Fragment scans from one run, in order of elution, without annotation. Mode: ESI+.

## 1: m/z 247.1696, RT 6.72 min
# m/z,相対強度
69.0706,3
95.0861,3
105.0703,4
107.0860,4
119.0858,4
131.0856,4
133.1014,14
145.1012,9
159.1169,5
161.1326,4
201.1639,100
202.1673,11
219.1743,4
247.1694,6

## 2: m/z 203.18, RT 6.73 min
# m/z,相対強度
69.0706,12
81.0706,10
95.0862,35
105.0704,29
107.0860,15
109.1017,23
119.0861,36
121.1015,12
133.1016,99
146.1046,8
147.1172,60
161.1330,37
175.1485,8
203.1802,100

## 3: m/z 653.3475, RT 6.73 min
# m/z,相対強度
261.0417,29
262.0858,16
276.0652,27
279.0885,10
287.0678,13
303.0531,20
304.0962,100
305.1022,20
321.0990,11
507.2402,23
523.2713,19
525.2874,51
526.2922,11
569.2768,9

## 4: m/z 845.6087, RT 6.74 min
# m/z,相対強度
226.1799,14
375.2614,8
392.2886,9
446.3347,8
492.3404,24
493.3375,14
517.3715,16
557.4395,26
558.4417,6
601.4293,80
602.4328,17
672.5016,6
718.5078,100
719.5112,27

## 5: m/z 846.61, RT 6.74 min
# m/z,相対強度
86.0968,10
226.1798,25
375.2600,11
392.2877,12
492.3402,33
493.3401,23
517.3715,17
557.4396,32
558.4430,15
601.4291,89
602.4323,57
718.5078,100
719.5110,77
720.5159,11

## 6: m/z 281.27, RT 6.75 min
# m/z,相対強度
55.0550,33
57.0706,31
67.0549,48
69.0706,74
81.0705,94
83.0861,75
95.0860,100
97.1017,52
109.1016,66
121.1014,24
123.1171,32
133.1014,27
147.1170,25
245.2265,32

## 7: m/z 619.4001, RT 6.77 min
# m/z,相対強度
95.0860,3
107.0860,3
119.0495,4
147.0441,100
148.0475,14
149.1326,3
165.0547,29
166.0581,5
175.1483,2
177.1640,5
189.1634,3
203.1795,10
204.1828,2
205.1589,6

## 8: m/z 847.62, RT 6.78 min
# m/z,相対強度
86.0969,8
226.1800,14
492.3408,13
493.3427,22
494.3425,12
518.3761,13
557.4401,11
558.4431,26
601.4302,26
602.4331,71
603.4359,25
718.5093,18
719.5120,100
720.5148,44

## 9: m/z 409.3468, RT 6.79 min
# m/z,相対強度
95.0861,80
107.0860,57
109.1016,42
121.1015,58
133.1015,33
135.1171,30
149.1328,65
163.1484,40
175.1485,35
177.1640,100
187.1482,29
189.1641,34
203.1797,85
205.1590,67

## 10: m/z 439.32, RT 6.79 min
# m/z,相対強度
69.0706,18
81.0705,70
83.0861,12
95.0861,100
107.0860,14
109.1016,50
121.1016,14
123.1172,52
135.1171,12
137.1327,91
173.1326,12
199.1483,14
213.1640,17
215.1796,13

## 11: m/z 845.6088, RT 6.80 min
# m/z,相対強度
86.0972,5
226.1810,15
375.2645,8
392.2903,9
446.3364,9
492.3427,21
493.3394,12
517.3725,12
557.4427,27
601.4316,73
602.4327,18
672.4990,6
718.5103,100
719.5143,27

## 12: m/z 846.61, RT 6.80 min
# m/z,相対強度
86.0972,11
226.1811,22
392.2902,15
446.3352,12
492.3424,35
493.3409,25
517.3735,18
557.4410,31
558.4452,19
601.4318,91
602.4345,58
718.5108,100
719.5137,75
720.5172,10

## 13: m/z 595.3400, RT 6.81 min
# m/z,相対強度
303.0914,4
480.2188,22
481.2249,4
494.2362,6
495.2426,39
496.2494,25
497.2570,4
511.2740,91
512.2782,14
513.2905,9
529.2846,100
530.2881,15
531.3005,46
532.3068,8

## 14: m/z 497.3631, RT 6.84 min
# m/z,相対強度
95.0862,42
107.0861,31
109.1017,34
119.0860,60
121.1018,41
133.1017,38
135.1173,33
161.1330,30
187.1488,45
189.1644,33
201.1644,42
215.1799,32
229.1956,100
255.2114,37

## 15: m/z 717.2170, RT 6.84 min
# m/z,相対強度
130.0372,6
235.0947,33
318.9605,6
334.3289,6
404.9542,6
405.2233,6
423.1568,6
451.5057,7
577.9486,7
699.1982,13
717.2180,100

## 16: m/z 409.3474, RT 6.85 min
# m/z,相対強度
81.0705,30
95.0861,80
107.0860,57
109.1017,44
121.1016,59
133.1015,34
135.1171,31
149.1327,70
163.1484,45
175.1485,46
177.1641,100
189.1640,33
203.1797,99
205.1589,71

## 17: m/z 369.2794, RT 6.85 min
# m/z,相対強度
81.0705,99
95.0861,93
109.1017,59
123.1172,100
133.1015,46
135.1171,43
137.1327,62
147.1169,43
185.1326,42
199.1484,40
323.2737,95
333.2577,47
351.2686,89
369.2792,79

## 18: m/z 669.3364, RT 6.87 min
# m/z,相対強度
188.0686,9
297.1209,12
369.1787,33
397.1737,75
398.1782,10
469.2314,100
470.2350,14
497.2264,68
498.2264,11
513.2210,9
569.2841,46
570.2866,8
597.2791,36
669.3359,66

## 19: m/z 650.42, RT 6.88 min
# m/z,相対強度
95.0862,2
107.0862,2
117.0340,2
145.0287,17
146.0322,2
149.1330,2
177.0550,100
177.1642,3
178.0584,14
189.1641,2
195.0657,10
196.0690,1
203.1798,7
205.1591,4

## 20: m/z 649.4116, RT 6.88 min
# m/z,相対強度
95.0860,2
109.1015,2
120.0810,2
121.1015,1
145.0286,15
149.1326,2
174.1281,1
177.0549,100
177.1641,3
178.0582,5
189.1640,2
195.0654,11
203.1797,7
205.1588,5

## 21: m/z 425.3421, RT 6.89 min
# m/z,相対強度
69.0705,62
81.0705,43
95.0860,89
107.0859,74
109.1016,66
121.1015,66
133.1014,44
135.1168,53
149.1326,43
175.1484,47
187.1484,45
189.1636,46
219.1744,100
425.3466,43

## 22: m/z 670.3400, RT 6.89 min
# m/z,相対強度
297.1216,12
369.1785,38
370.1814,11
397.1736,80
398.1779,25
469.2313,100
470.2342,42
497.2260,65
498.2293,30
569.2841,41
570.2865,25
597.2795,31
598.2804,16
670.3377,34

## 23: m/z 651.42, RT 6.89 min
# m/z,相対強度
95.0860,2
109.1017,2
145.0285,21
146.0318,6
177.0548,100
177.1641,3
178.0581,41
179.0600,6
195.0653,10
196.0688,4
203.1796,7
204.1830,4
205.1588,4
206.1621,3

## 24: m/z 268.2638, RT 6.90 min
# m/z,相対強度
55.0551,31
57.0707,61
69.0706,89
71.0863,44
81.0705,40
83.0862,100
95.0861,41
97.1018,88
100.0762,28
107.0860,27
111.1173,31
114.0918,32
121.1015,33
135.1172,37

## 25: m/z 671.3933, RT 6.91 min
# m/z,相対強度
89.0599,4
217.0475,100
218.0508,4
273.2502,3
292.0158,3
293.0788,3
398.1787,5
470.2354,11
477.3339,3
498.2328,4
539.9871,3
627.4034,31
628.3994,4
671.3867,50

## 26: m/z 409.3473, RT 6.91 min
# m/z,相対強度
81.0705,31
95.0860,80
107.0859,62
109.1016,46
121.1015,58
133.1014,30
149.1326,64
163.1482,35
175.1483,45
177.1639,100
187.1482,30
189.1640,32
203.1796,86
205.1588,74

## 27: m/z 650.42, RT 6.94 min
# m/z,相対強度
64.0587,2
95.0860,2
121.1013,2
145.0284,18
146.0318,2
149.1327,2
175.1484,2
177.0546,100
177.1636,3
178.0580,13
189.1636,2
195.0652,10
203.1794,7
205.1586,5

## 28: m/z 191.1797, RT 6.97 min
# m/z,相対強度
55.0550,7
69.0706,23
81.0705,10
83.0862,15
93.0705,20
95.0861,63
97.1017,10
107.0861,36
109.1017,37
121.1016,76
123.1173,7
135.1171,65
149.1328,18
191.1797,100

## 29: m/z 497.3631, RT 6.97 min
# m/z,相対強度
95.0861,26
107.0860,26
109.1018,27
119.0860,42
121.1017,35
133.1016,27
135.1171,27
147.1171,19
159.1172,25
173.1328,25
187.1485,23
215.1799,18
229.1955,100
255.2109,31

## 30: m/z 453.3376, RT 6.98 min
# m/z,相対強度
93.0707,20
95.0863,34
107.0862,26
109.1019,21
119.0862,61
121.1017,24
133.1018,23
135.1174,32
147.1173,20
161.1331,18
175.1487,68
189.1644,100
191.1800,32
203.1801,17

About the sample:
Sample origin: Euphorbiaceae
Mass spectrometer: Q-Exactive Plus
Preparation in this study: Crude EtOAc extracts of plant material; LC-MS/MS on Q-Exactive Plus, data-dependent MS2, positive ionisation.
Sample: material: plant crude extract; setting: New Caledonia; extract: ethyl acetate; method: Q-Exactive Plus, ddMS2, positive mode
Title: New Caledonian Euphorbiaceae part2
